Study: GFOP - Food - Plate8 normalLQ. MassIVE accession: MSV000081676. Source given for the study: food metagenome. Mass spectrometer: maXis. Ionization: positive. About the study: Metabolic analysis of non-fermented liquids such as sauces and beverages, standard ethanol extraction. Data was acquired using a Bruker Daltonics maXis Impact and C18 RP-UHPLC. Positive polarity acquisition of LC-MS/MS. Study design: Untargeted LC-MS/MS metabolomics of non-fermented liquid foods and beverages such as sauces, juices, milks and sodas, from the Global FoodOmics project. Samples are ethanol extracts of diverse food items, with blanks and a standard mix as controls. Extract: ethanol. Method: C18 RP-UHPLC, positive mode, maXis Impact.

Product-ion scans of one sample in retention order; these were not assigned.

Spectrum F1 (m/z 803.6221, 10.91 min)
|m/z|RelativeIntensity|
|:---|:---|
|175.133|2|
|203.054|3|
|438.288|2|
|453.284|2|
|467.301|2|
|489.316|2|
|496.336|2|
|511.332|2|
|540.353|2|
|569.374|2|
|758.257|4|
|799.552|2|
|799.677|2|
|799.888|2|
|800.546|2|
|800.670|3|
|802.033|5|
|803.623|100|

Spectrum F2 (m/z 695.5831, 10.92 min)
|m/z|RelativeIntensity|
|:---|:---|
|117.091|3|
|175.132|3|
|190.904|3|
|203.055|4|
|388.244|2|
|417.257|2|
|439.279|2|
|461.302|2|
|475.294|3|
|575.513|2|
|577.373|2|
|584.390|2|
|692.587|2|
|693.463|5|
|693.550|2|
|693.662|2|
|693.842|2|
|695.582|100|

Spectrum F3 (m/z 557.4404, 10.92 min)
|m/z|RelativeIntensity|
|:---|:---|
|555.466|7|
|557.441|100|

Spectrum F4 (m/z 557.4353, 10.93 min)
|m/z|RelativeIntensity|
|:---|:---|
|554.378|2|
|555.459|7|
|557.441|100|

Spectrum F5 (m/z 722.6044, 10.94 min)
|m/z|RelativeIntensity|
|:---|:---|
|99.084|2|
|108.086|3|
|117.091|4|
|175.135|2|
|203.052|3|
|366.235|2|
|438.285|2|
|453.302|2|
|467.310|3|
|467.367|4|
|525.854|2|
|665.442|2|
|719.530|16|
|719.662|2|
|719.863|2|
|720.417|2|
|720.540|7|
|722.602|100|

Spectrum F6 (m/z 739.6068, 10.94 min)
|m/z|RelativeIntensity|
|:---|:---|
|115.075|2|
|117.090|2|
|133.087|2|
|169.199|2|
|175.133|3|
|184.071|2|
|389.252|2|
|409.274|3|
|525.352|2|
|554.372|3|
|699.487|3|
|699.718|2|
|699.963|2|
|736.618|3|
|737.400|2|
|737.466|2|
|737.506|3|
|739.608|100|

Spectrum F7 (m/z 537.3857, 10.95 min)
|m/z|RelativeIntensity|
|:---|:---|
|203.053|74|
|282.283|12|
|283.285|5|
|318.795|9|
|336.804|8|
|368.431|4|
|381.801|8|
|397.804|6|
|408.788|6|
|426.796|7|
|444.807|4|
|489.810|7|
|537.387|100|

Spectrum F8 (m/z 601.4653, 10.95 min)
|m/z|RelativeIntensity|
|:---|:---|
|117.093|2|
|203.054|5|
|295.265|3|
|599.501|4|
|601.465|100|

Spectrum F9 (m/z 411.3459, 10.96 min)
|m/z|RelativeIntensity|
|:---|:---|
|410.473|30|
|411.279|4|
|411.346|100|
|411.472|10|

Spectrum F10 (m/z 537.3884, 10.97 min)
|m/z|RelativeIntensity|
|:---|:---|
|203.052|74|
|282.279|11|
|299.307|8|
|336.815|7|
|354.811|10|
|363.788|10|
|368.425|6|
|381.796|11|
|397.804|7|
|415.810|8|
|426.795|8|
|471.797|7|
|537.387|100|

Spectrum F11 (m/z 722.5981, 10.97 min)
|m/z|RelativeIntensity|
|:---|:---|
|117.092|2|
|203.054|5|
|375.231|2|
|460.301|1|
|467.307|1|
|467.372|3|
|468.380|2|
|496.330|1|
|518.341|1|
|525.355|2|
|584.390|1|
|607.395|2|
|719.531|13|
|719.664|2|
|719.887|1|
|720.078|2|
|720.539|9|
|722.601|100|

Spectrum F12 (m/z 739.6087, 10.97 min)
|m/z|RelativeIntensity|
|:---|:---|
|117.092|2|
|175.131|2|
|233.173|2|
|240.237|2|
|447.296|2|
|467.308|2|
|480.971|3|
|496.331|2|
|499.981|2|
|699.471|2|
|699.724|3|
|699.973|3|
|700.222|2|
|736.622|2|
|737.386|2|
|737.499|4|
|737.566|2|
|739.607|100|

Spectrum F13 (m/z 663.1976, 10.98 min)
|m/z|RelativeIntensity|
|:---|:---|
|117.091|7|
|403.247|5|
|409.272|5|
|438.284|6|
|439.288|4|
|467.312|9|
|525.361|5|
|612.918|7|
|653.404|5|
|659.512|45|
|660.508|53|
|660.848|5|
|661.488|48|
|663.197|100|

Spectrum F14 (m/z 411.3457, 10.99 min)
|m/z|RelativeIntensity|
|:---|:---|
|410.469|35|
|411.273|6|
|411.346|100|
|411.470|7|

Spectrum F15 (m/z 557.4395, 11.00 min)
|m/z|RelativeIntensity|
|:---|:---|
|554.374|2|
|555.328|2|
|555.465|5|
|557.440|100|

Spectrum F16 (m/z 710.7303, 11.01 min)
|m/z|RelativeIntensity|
|:---|:---|
|117.093|7|
|175.131|5|
|190.904|7|
|191.900|4|
|203.054|8|
|365.114|3|
|393.208|3|
|460.300|5|
|467.809|4|
|469.297|5|
|525.345|6|
|548.356|4|
|583.400|5|
|707.466|6|
|707.890|4|
|708.507|25|
|709.006|18|
|710.726|100|

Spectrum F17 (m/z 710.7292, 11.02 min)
|m/z|RelativeIntensity|
|:---|:---|
|115.074|4|
|117.094|8|
|133.085|4|
|157.106|4|
|166.129|5|
|175.130|5|
|190.901|4|
|203.053|10|
|233.176|6|
|240.234|4|
|393.214|4|
|417.261|4|
|453.301|5|
|518.861|4|
|707.509|5|
|708.505|21|
|709.012|20|
|710.728|100|

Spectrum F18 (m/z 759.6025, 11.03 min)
|m/z|RelativeIntensity|
|:---|:---|
|115.078|2|
|117.094|2|
|184.074|20|
|240.231|5|
|241.237|2|
|371.247|2|
|389.253|2|
|467.308|2|
|721.486|4|
|721.738|4|
|721.981|3|
|722.236|1|
|755.640|5|
|756.390|2|
|756.644|14|
|757.648|4|
|758.009|15|
|759.600|100|

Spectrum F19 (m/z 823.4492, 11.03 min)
|m/z|RelativeIntensity|
|:---|:---|
|117.090|2|
|240.236|1|
|241.220|1|
|482.323|1|
|567.301|1|
|780.025|3|
|780.267|6|
|780.519|4|
|780.772|4|
|781.019|1|
|781.265|1|
|819.616|7|
|820.616|5|
|820.698|1|
|821.094|3|
|821.425|1|
|821.598|8|
|823.451|100|

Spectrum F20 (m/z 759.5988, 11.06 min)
|m/z|RelativeIntensity|
|:---|:---|
|117.092|3|
|157.122|1|
|184.075|15|
|240.233|8|
|409.270|1|
|520.423|1|
|721.480|3|
|721.735|2|
|721.978|2|
|722.243|2|
|743.740|2|
|755.637|3|
|756.645|7|
|757.028|2|
|757.611|2|
|757.660|3|
|758.005|17|
|759.597|100|

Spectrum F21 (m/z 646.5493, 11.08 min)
|m/z|RelativeIntensity|
|:---|:---|
|365.304|9|
|366.309|2|
|643.510|6|
|644.501|2|
|646.548|100|

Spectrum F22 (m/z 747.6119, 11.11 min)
|m/z|RelativeIntensity|
|:---|:---|
|184.072|2|
|297.275|1|
|467.371|2|
|468.372|1|
|577.375|1|
|603.547|1|
|605.549|2|
|606.554|1|
|710.717|2|
|710.980|2|
|743.742|1|
|744.001|5|
|744.249|4|
|744.490|4|
|744.755|2|
|745.486|1|
|745.581|6|
|747.613|100|

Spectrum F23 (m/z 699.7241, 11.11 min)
|m/z|RelativeIntensity|
|:---|:---|
|117.092|3|
|175.132|3|
|203.051|7|
|365.108|3|
|446.293|4|
|450.972|3|
|461.306|3|
|468.319|3|
|505.330|3|
|511.344|4|
|570.874|3|
|621.416|3|
|621.891|3|
|650.423|2|
|696.503|6|
|697.012|5|
|697.504|3|
|699.720|100|

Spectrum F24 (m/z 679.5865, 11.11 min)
|m/z|RelativeIntensity|
|:---|:---|
|89.060|2|
|203.058|3|
|233.181|1|
|315.188|2|
|484.669|1|
|675.498|1|
|675.856|3|
|676.458|4|
|676.510|11|
|677.499|5|
|677.570|9|
|677.709|7|
|677.961|7|
|679.587|100|

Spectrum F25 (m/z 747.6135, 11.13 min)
|m/z|RelativeIntensity|
|:---|:---|
|117.093|1|
|297.273|1|
|447.282|1|
|467.369|1|
|490.303|1|
|605.553|1|
|710.476|2|
|710.724|1|
|710.978|2|
|721.483|1|
|732.994|1|
|743.758|1|
|743.995|7|
|744.247|6|
|744.498|2|
|744.754|1|
|745.576|3|
|747.613|100|

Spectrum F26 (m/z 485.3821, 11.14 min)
|m/z|RelativeIntensity|
|:---|:---|
|138.905|2|
|485.383|100|

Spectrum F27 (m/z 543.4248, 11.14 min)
|m/z|RelativeIntensity|
|:---|:---|
|203.049|3|
|541.450|2|
|543.425|100|

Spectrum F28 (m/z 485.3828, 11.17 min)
|m/z|RelativeIntensity|
|:---|:---|
|482.560|2|
|483.412|2|
|485.383|100|

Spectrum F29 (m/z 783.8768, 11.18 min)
|m/z|RelativeIntensity|
|:---|:---|
|184.075|12|
|380.246|4|
|409.268|8|
|438.293|4|
|467.308|8|
|496.340|6|
|554.376|4|
|780.018|8|
|780.273|15|
|780.430|39|
|780.523|21|
|780.643|43|
|780.774|16|
|781.018|9|
|781.268|6|
|781.429|33|
|781.651|24|
|783.875|100|

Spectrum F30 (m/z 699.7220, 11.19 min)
|m/z|RelativeIntensity|
|:---|:---|
|117.091|4|
|166.090|2|
|175.136|2|
|203.055|8|
|233.178|3|
|389.250|2|
|409.268|3|
|438.289|2|
|496.834|3|
|518.336|3|
|525.849|3|
|577.382|2|
|583.389|4|
|612.411|3|
|639.396|3|
|696.508|4|
|697.474|3|
|699.722|100|

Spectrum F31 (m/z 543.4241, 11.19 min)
|m/z|RelativeIntensity|
|:---|:---|
|203.051|3|
|541.454|2|
|543.426|100|

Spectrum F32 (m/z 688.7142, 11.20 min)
|m/z|RelativeIntensity|
|:---|:---|
|108.089|4|
|117.092|4|
|190.904|6|
|203.050|5|
|424.284|4|
|438.791|3|
|446.292|4|
|455.293|3|
|475.302|4|
|497.316|5|
|577.377|3|
|642.939|3|
|685.439|3|
|686.137|3|
|686.389|4|
|686.496|77|
|686.996|70|
|688.716|100|

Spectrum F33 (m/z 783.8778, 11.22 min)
|m/z|RelativeIntensity|
|:---|:---|
|184.074|12|
|380.249|4|
|409.272|5|
|438.286|4|
|467.306|4|
|525.352|4|
|779.645|6|
|780.023|7|
|780.268|11|
|780.429|22|
|780.525|21|
|780.643|60|
|780.773|12|
|781.028|5|
|781.431|17|
|781.537|4|
|781.651|27|
|783.875|100|

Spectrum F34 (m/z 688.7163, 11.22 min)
|m/z|RelativeIntensity|
|:---|:---|
|117.093|3|
|133.089|3|
|190.901|4|
|203.054|5|
|233.175|3|
|409.778|3|
|468.293|3|
|489.321|3|
|496.323|3|
|525.352|3|
|563.378|3|
|583.391|3|
|584.394|3|
|685.434|3|
|685.476|3|
|686.497|58|
|687.001|55|
|688.715|100|

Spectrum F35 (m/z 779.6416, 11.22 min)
|m/z|RelativeIntensity|
|:---|:---|
|351.227|3|
|380.248|3|
|409.267|5|
|409.772|3|
|438.290|8|
|438.791|4|
|467.311|6|
|467.813|4|
|496.332|7|
|496.831|4|
|525.350|5|
|554.377|5|
|554.871|3|
|737.504|3|
|776.572|10|
|777.065|6|
|777.573|13|
|779.641|100|

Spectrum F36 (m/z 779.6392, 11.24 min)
|m/z|RelativeIntensity|
|:---|:---|
|186.124|3|
|380.246|5|
|409.267|5|
|409.767|4|
|438.289|8|
|438.788|3|
|467.311|7|
|467.812|4|
|496.330|7|
|496.830|4|
|525.354|4|
|525.853|4|
|554.377|4|
|554.877|4|
|776.572|9|
|777.067|7|
|777.573|13|
|779.641|100|

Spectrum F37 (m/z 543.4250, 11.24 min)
|m/z|RelativeIntensity|
|:---|:---|
|203.052|3|
|541.438|2|
|543.425|100|

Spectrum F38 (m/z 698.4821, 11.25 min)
|m/z|RelativeIntensity|
|:---|:---|
|108.086|38|
|175.140|34|
|177.114|36|
|203.051|100|
|365.107|36|
|388.250|31|
|402.254|34|
|438.291|51|
|438.791|31|
|467.311|43|
|496.335|57|
|505.332|41|
|525.353|46|
|621.409|33|
|650.432|31|
|695.514|40|
|695.572|45|
|696.502|46|

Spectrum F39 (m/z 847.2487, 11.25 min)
|m/z|RelativeIntensity|
|:---|:---|
|87.044|3|
|175.135|4|
|257.249|3|
|321.283|2|
|447.289|3|
|467.310|3|
|475.307|3|
|504.323|2|
|504.829|3|
|511.340|2|
|533.351|2|
|562.371|3|
|620.408|2|
|802.274|3|
|806.036|3|
|844.554|2|
|844.718|3|
|847.251|100|

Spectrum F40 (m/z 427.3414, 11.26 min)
|m/z|RelativeIntensity|
|:---|:---|
|203.055|5|
|387.238|2|
|425.352|2|
|427.341|100|

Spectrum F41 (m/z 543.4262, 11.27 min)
|m/z|RelativeIntensity|
|:---|:---|
|203.052|2|
|541.445|2|
|543.427|100|

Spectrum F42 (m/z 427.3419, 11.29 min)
|m/z|RelativeIntensity|
|:---|:---|
|203.054|6|
|387.236|2|
|427.341|100|

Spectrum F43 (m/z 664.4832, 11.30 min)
|m/z|RelativeIntensity|
|:---|:---|
|136.066|3|
|190.904|3|
|203.056|4|
|289.167|3|
|333.182|4|
|497.303|3|
|660.527|3|
|661.511|18|
|661.985|4|
|662.491|8|
|662.948|8|
|664.483|100|

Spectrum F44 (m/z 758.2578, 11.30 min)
|m/z|RelativeIntensity|
|:---|:---|
|117.089|5|
|184.073|13|
|240.235|27|
|241.240|7|
|520.435|4|
|721.729|4|
|721.982|6|
|754.518|4|
|754.628|14|
|755.047|14|
|755.401|4|
|755.556|6|
|755.637|9|
|755.905|4|
|756.055|4|
|756.515|4|
|756.619|5|
|758.260|100|

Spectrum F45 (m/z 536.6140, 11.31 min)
|m/z|RelativeIntensity|
|:---|:---|
|203.054|22|
|282.280|5|
|318.796|2|
|336.804|4|
|354.820|1|
|365.107|2|
|368.429|5|
|381.794|3|
|408.787|2|
|426.798|2|
|471.800|2|
|536.616|100|

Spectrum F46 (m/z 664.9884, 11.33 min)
|m/z|RelativeIntensity|
|:---|:---|
|108.088|3|
|117.095|3|
|289.167|5|
|296.265|3|
|333.194|4|
|409.269|3|
|497.323|4|
|523.356|3|
|523.853|3|
|661.505|16|
|661.975|3|
|662.428|4|
|662.495|10|
|662.953|6|
|663.198|6|
|663.449|17|
|664.985|100|

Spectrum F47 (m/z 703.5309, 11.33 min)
|m/z|RelativeIntensity|
|:---|:---|
|190.902|6|
|203.053|10|
|366.114|3|
|438.287|3|
|688.712|4|
|689.211|3|
|699.469|3|
|699.724|13|
|699.973|63|
|700.221|43|
|700.477|28|
|700.728|11|
|701.008|4|
|701.481|3|
|701.534|15|
|701.891|3|
|702.004|3|
|703.533|100|

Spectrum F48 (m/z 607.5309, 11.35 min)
|m/z|RelativeIntensity|
|:---|:---|
|203.054|4|
|351.291|3|
|604.427|3|
|604.906|1|
|604.965|1|
|605.413|3|
|607.531|100|

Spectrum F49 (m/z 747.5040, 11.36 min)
|m/z|RelativeIntensity|
|:---|:---|
|240.234|3|
|421.932|3|
|483.307|3|
|497.332|3|
|504.319|3|
|591.890|3|
|592.390|3|
|605.559|4|
|710.484|5|
|710.735|5|
|736.253|4|
|743.749|5|
|743.997|4|
|744.423|3|
|745.402|3|
|745.531|8|
|745.584|10|
|747.506|100|

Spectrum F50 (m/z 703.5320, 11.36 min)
|m/z|RelativeIntensity|
|:---|:---|
|203.054|9|
|365.114|3|
|409.267|2|
|496.325|2|
|525.358|2|
|688.710|3|
|688.965|5|
|689.214|3|
|699.474|4|
|699.719|17|
|699.971|57|
|700.225|40|
|700.475|24|
|700.726|5|
|701.395|2|
|701.465|2|
|701.559|12|
|703.534|100|

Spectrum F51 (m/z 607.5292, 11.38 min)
|m/z|RelativeIntensity|
|:---|:---|
|203.054|2|
|351.288|3|
|604.418|2|
|605.433|1|
|605.919|1|
|607.530|100|

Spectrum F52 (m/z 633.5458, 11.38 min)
|m/z|RelativeIntensity|
|:---|:---|
|271.153|2|
|351.284|1|
|629.927|6|
|629.965|5|
|630.179|7|
|630.470|18|
|630.671|4|
|630.880|1|
|630.972|11|
|631.180|1|
|631.477|38|
|633.547|100|

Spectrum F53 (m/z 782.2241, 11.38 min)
|m/z|RelativeIntensity|
|:---|:---|
|184.073|9|
|186.126|6|
|409.270|10|
|438.290|10|
|438.795|9|
|467.313|13|
|496.333|10|
|525.345|10|
|554.374|12|
|621.418|6|
|778.586|10|
|779.426|69|
|779.641|100|
|780.019|25|
|780.271|46|
|780.427|51|
|780.523|46|
|780.644|53|

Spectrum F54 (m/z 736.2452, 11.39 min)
|m/z|RelativeIntensity|
|:---|:---|
|151.081|4|
|175.131|6|
|184.073|8|
|439.281|5|
|504.328|4|
|664.437|4|
|699.471|8|
|699.721|6|
|721.717|4|
|732.567|13|
|732.747|8|
|732.901|4|
|732.998|12|
|733.249|6|
|733.393|5|
|733.548|74|
|734.554|43|
|736.247|100|

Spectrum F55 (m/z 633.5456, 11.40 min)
|m/z|RelativeIntensity|
|:---|:---|
|203.052|1|
|271.152|1|
|333.186|1|
|351.289|3|
|352.284|1|
|365.107|1|
|447.290|1|
|629.498|1|
|629.964|4|
|630.176|3|
|630.469|8|
|630.682|3|
|630.976|5|
|631.478|24|
|631.744|1|
|631.977|2|
|633.546|100|

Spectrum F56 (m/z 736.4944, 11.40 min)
|m/z|RelativeIntensity|
|:---|:---|
|157.122|4|
|184.074|5|
|240.235|3|
|450.955|3|
|699.475|3|
|699.719|7|
|699.977|7|
|722.501|5|
|732.585|4|
|732.741|6|
|732.885|4|
|733.012|4|
|733.245|6|
|733.397|3|
|733.548|69|
|733.887|5|
|734.551|34|
|736.498|100|

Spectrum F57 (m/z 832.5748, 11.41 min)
|m/z|RelativeIntensity|
|:---|:---|
|157.122|3|
|175.134|3|
|409.267|3|
|467.311|2|
|525.349|3|
|540.355|2|
|569.376|2|
|569.881|3|
|783.874|4|
|784.203|2|
|791.530|2|
|816.803|3|
|817.039|3|
|828.562|3|
|828.811|3|
|829.058|3|
|830.884|2|
|832.573|100|

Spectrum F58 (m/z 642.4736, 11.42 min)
|m/z|RelativeIntensity|
|:---|:---|
|175.135|3|
|203.051|2|
|272.199|3|
|333.189|3|
|371.245|3|
|377.217|3|
|639.422|3|
|640.442|7|
|640.625|3|
|640.831|3|
|640.934|33|
|642.469|100|

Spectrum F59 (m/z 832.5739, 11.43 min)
|m/z|RelativeIntensity|
|:---|:---|
|175.132|2|
|438.289|3|
|482.316|3|
|496.337|3|
|496.825|2|
|540.359|2|
|598.404|2|
|598.897|2|
|783.542|2|
|783.887|2|
|791.286|3|
|791.531|3|
|795.042|2|
|817.048|2|
|828.949|2|
|829.052|2|
|829.445|2|
|832.572|100|

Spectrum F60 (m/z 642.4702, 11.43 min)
|m/z|RelativeIntensity|
|:---|:---|
|87.046|2|
|203.055|2|
|269.255|3|
|324.327|4|
|333.190|2|
|377.215|3|
|409.263|2|
|621.424|2|
|639.428|3|
|639.955|2|
|640.442|5|
|640.934|22|
|642.470|100|

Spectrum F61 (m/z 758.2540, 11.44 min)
|m/z|RelativeIntensity|
|:---|:---|
|184.075|12|
|240.233|21|
|241.235|4|
|453.797|4|
|467.304|4|
|496.331|5|
|754.543|12|
|754.629|25|
|755.054|18|
|755.382|4|
|755.467|4|
|755.555|9|
|755.631|21|
|755.897|6|
|756.067|5|
|756.396|5|
|756.642|7|
|758.260|100|

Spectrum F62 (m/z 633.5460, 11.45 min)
|m/z|RelativeIntensity|
|:---|:---|
|271.151|1|
|351.290|4|
|352.290|1|
|629.959|1|
|630.180|2|
|630.467|4|
|630.681|1|
|630.972|2|
|631.381|1|
|631.478|8|
|633.546|100|

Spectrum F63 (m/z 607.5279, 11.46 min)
|m/z|RelativeIntensity|
|:---|:---|
|177.118|2|
|203.055|8|
|204.062|2|
|296.291|2|
|323.293|2|
|351.293|4|
|604.423|7|
|604.928|3|
|605.405|5|
|607.529|100|

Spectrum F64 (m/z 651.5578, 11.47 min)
|m/z|RelativeIntensity|
|:---|:---|
|203.054|1|
|264.271|3|
|423.345|2|
|424.349|1|
|648.110|7|
|648.443|11|
|648.565|1|
|648.779|3|
|648.950|2|
|649.111|3|
|649.228|1|
|649.451|5|
|649.946|1|
|651.558|100|

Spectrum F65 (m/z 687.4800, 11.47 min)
|m/z|RelativeIntensity|
|:---|:---|
|117.091|69|
|380.246|53|
|402.258|54|
|409.263|62|
|438.287|58|
|454.286|80|
|467.313|52|
|467.813|78|
|496.332|100|
|525.353|90|
|555.376|53|
|583.896|59|
|599.399|75|
|621.421|60|
|657.440|56|
|679.469|52|
|684.461|75|
|685.487|66|

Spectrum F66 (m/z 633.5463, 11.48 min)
|m/z|RelativeIntensity|
|:---|:---|
|271.149|1|
|351.289|3|
|629.962|1|
|630.178|2|
|630.470|3|
|630.678|1|
|630.965|1|
|631.477|7|
|633.546|100|

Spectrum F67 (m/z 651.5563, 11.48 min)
|m/z|RelativeIntensity|
|:---|:---|
|203.051|1|
|264.273|2|
|282.277|1|
|423.344|2|
|424.345|1|
|451.381|1|
|648.099|6|
|648.443|9|
|648.774|5|
|649.113|2|
|649.225|1|
|649.437|3|
|649.629|1|
|649.931|1|
|651.557|100|

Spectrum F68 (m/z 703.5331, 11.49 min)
|m/z|RelativeIntensity|
|:---|:---|
|203.053|8|
|257.248|2|
|297.279|9|
|298.285|2|
|315.285|2|
|688.467|3|
|688.717|3|
|688.963|5|
|699.467|2|
|699.725|8|
|699.971|45|
|700.222|26|
|700.472|24|
|700.720|8|
|700.978|2|
|701.380|2|
|701.557|15|
|703.532|100|

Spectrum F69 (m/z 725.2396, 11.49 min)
|m/z|RelativeIntensity|
|:---|:---|
|99.082|3|
|117.093|4|
|431.285|4|
|497.318|5|
|664.445|3|
|688.723|3|
|721.508|7|
|721.594|7|
|721.730|12|
|721.979|19|
|722.244|11|
|722.473|7|
|722.670|5|
|723.011|3|
|723.079|3|
|723.529|16|
|723.613|21|
|725.240|100|

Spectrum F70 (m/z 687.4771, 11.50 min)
|m/z|RelativeIntensity|
|:---|:---|
|175.137|43|
|409.270|47|
|438.285|62|
|438.792|53|
|467.310|63|
|496.312|39|
|496.827|42|
|525.347|53|
|583.395|38|
|599.385|56|
|612.417|41|
|635.405|36|
|684.447|100|
|684.503|45|
|684.644|38|
|684.849|38|
|685.437|40|
|685.508|38|

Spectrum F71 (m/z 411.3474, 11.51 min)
|m/z|RelativeIntensity|
|:---|:---|
|410.476|12|
|411.347|100|
|411.480|2|

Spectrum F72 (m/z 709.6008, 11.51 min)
|m/z|RelativeIntensity|
|:---|:---|
|175.136|1|
|203.055|2|
|240.231|1|
|268.263|1|
|377.215|1|
|380.248|1|
|417.267|1|
|453.354|2|
|454.365|1|
|666.451|1|
|666.701|1|
|688.969|1|
|706.022|1|
|706.518|2|
|707.447|1|
|707.507|1|
|708.015|1|
|709.600|100|

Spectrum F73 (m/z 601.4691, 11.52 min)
|m/z|RelativeIntensity|
|:---|:---|
|203.053|3|
|333.191|2|
|365.114|3|
|598.416|3|
|599.450|4|
|601.468|100|

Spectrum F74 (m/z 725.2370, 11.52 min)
|m/z|RelativeIntensity|
|:---|:---|
|377.214|3|
|533.349|3|
|584.380|4|
|688.436|4|
|688.719|4|
|693.465|4|
|721.507|3|
|721.735|4|
|721.980|7|
|722.234|12|
|722.471|10|
|722.601|4|
|722.670|8|
|722.886|6|
|723.248|4|
|723.511|7|
|723.612|11|
|725.240|100|
